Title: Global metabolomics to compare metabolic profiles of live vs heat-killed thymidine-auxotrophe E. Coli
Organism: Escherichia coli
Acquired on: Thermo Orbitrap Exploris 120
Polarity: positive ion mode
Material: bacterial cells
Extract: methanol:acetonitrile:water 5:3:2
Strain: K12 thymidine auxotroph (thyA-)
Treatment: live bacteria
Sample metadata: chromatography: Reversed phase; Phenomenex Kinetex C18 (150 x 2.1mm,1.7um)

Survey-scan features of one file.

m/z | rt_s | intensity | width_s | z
185.983 | 33 | 9.7e4 | 2 | -
74.033 | 33 | 7.9e4 | 2 | -
104.560 | 33 | 5.7e4 | 2 | -
103.051 | 33 | 5.2e4 | 2 | -
242.000 | 33 | 5.1e4 | 1 | -
273.950 | 33 | 5.0e4 | 2 | -
112.520 | 33 | 4.9e4 | 6 | -
92.541 | 33 | 4.8e4 | 1 | -
157.989 | 33 | 3.9e4 | 2 | -
170.066 | 33 | 3.5e4 | 2 | -
81.521 | 34 | 8.6e5 | 4 | -
102.034 | 34 | 4.4e5 | 22 | -
79.018 | 34 | 3.9e5 | 6 | -
77.999 | 34 | 3.2e5 | 1 | -
143.959 | 34 | 8.2e4 | 1 | -
95.093 | 34 | 5.3e4 | 1 | -
104.061 | 34 | 4.2e4 | 2 | -
82.014 | 34 | 3.8e4 | 2 | -
83.038 | 34 | 7.9e5 | 2 | -
159.969 | 34 | 7.4e5 | 1 | -
154.990 | 34 | 6.5e5 | 1 | -
100.076 | 34 | 4.5e5 | 2 | -
195.993 | 34 | 1.9e5 | 2 | -
68.994 | 34 | 1.3e5 | 2 | -
129.139 | 34 | 8.9e4 | 2 | -
86.078 | 34 | 8.3e4 | 1 | -
65.073 | 34 | 7.8e4 | 1 | -
170.093 | 34 | 4.1e4 | 1 | -
130.086 | 34 | 8.6e5 | 1 | -
247.038 | 34 | 1.1e5 | 1 | -
298.097 | 34 | 8.4e4 | 1 | -
117.102 | 34 | 6.0e4 | 3 | -
129.102 | 34 | 5.7e4 | 1 | -
169.095 | 34 | 8.3e5 | 2 | -
156.077 | 34 | 7.8e5 | 1 | -
189.173 | 34 | 3.1e5 | 2 | -
340.932 | 34 | 1.4e5 | 2 | -
204.957 | 34 | 1.1e5 | 2 | -
191.077 | 35 | 1.1e6 | 1 | -
210.158 | 35 | 8.3e5 | 2 | 1
304.894 | 35 | 6.6e5 | 2 | -
327.052 | 35 | 4.6e5 | 1 | -
372.882 | 35 | 3.4e5 | 2 | -
236.907 | 35 | 2.8e5 | 2 | -
207.051 | 35 | 2.8e5 | 2 | -
508.857 | 35 | 2.7e5 | 2 | -
531.014 | 35 | 2.5e5 | 1 | -
272.945 | 35 | 2.4e5 | 1 | -
343.025 | 35 | 2.1e5 | 2 | -
644.832 | 35 | 1.7e5 | 2 | -
178.059 | 35 | 1.5e5 | 2 | -
288.922 | 35 | 1.2e5 | 2 | -
411.013 | 35 | 1.2e5 | 2 | -
408.919 | 35 | 1.2e5 | 2 | -
220.934 | 35 | 1.1e5 | 2 | -
253.910 | 35 | 1.1e5 | 2 | -
275.038 | 35 | 1.1e5 | 2 | -
614.975 | 35 | 1.1e5 | 1 | -
306.895 | 35 | 8.1e4 | 2 | -
424.895 | 35 | 8.1e4 | 1 | -
544.894 | 35 | 7.7e4 | 1 | -
560.870 | 35 | 6.4e4 | 1 | -
492.883 | 35 | 6.4e4 | 2 | -
288.918 | 35 | 5.3e4 | 2 | -
277.910 | 35 | 5.1e4 | 2 | -
209.946 | 35 | 4.8e4 | 2 | -
160.181 | 35 | 4.7e4 | 3 | -
152.947 | 35 | 4.5e4 | 2 | -
175.119 | 35 | 7.6e5 | 3 | 1
440.869 | 35 | 3.6e5 | 2 | -
189.160 | 35 | 3.0e5 | 2 | -
226.132 | 35 | 2.4e5 | 2 | -
846.825 | 35 | 2.2e5 | 1 | -
576.844 | 35 | 1.9e5 | 2 | -
668.870 | 35 | 1.8e5 | 1 | -
712.820 | 35 | 1.2e5 | 2 | -
200.041 | 35 | 1.2e5 | 2 | -
897.295 | 35 | 1.1e5 | 1 | 2
855.314 | 35 | 1.1e5 | 1 | -
479.000 | 35 | 1.1e5 | 1 | -
546.988 | 35 | 1.1e5 | 1 | -
476.907 | 35 | 1.0e5 | 1 | -
848.795 | 35 | 6.7e4 | 2 | -
216.015 | 35 | 6.2e4 | 1 | -
889.307 | 35 | 6.2e4 | 1 | 2
825.797 | 35 | 5.6e4 | 1 | -
268.028 | 35 | 4.9e4 | 1 | -
870.787 | 35 | 1.1e6 | 1 | 1
838.839 | 35 | 9.4e5 | 1 | 1
190.912 | 35 | 9.2e5 | 1 | -
750.785 | 35 | 8.0e5 | 1 | -
760.818 | 35 | 8.0e5 | 1 | 1
692.831 | 35 | 7.9e5 | 1 | 1
682.798 | 35 | 7.9e5 | 1 | 1
922.800 | 35 | 7.5e5 | 1 | 1
768.805 | 35 | 7.3e5 | 1 | 1
726.825 | 35 | 7.0e5 | 1 | 1
752.831 | 35 | 6.8e5 | 1 | -
938.774 | 35 | 6.8e5 | 1 | 1
684.844 | 35 | 6.7e5 | 1 | 1
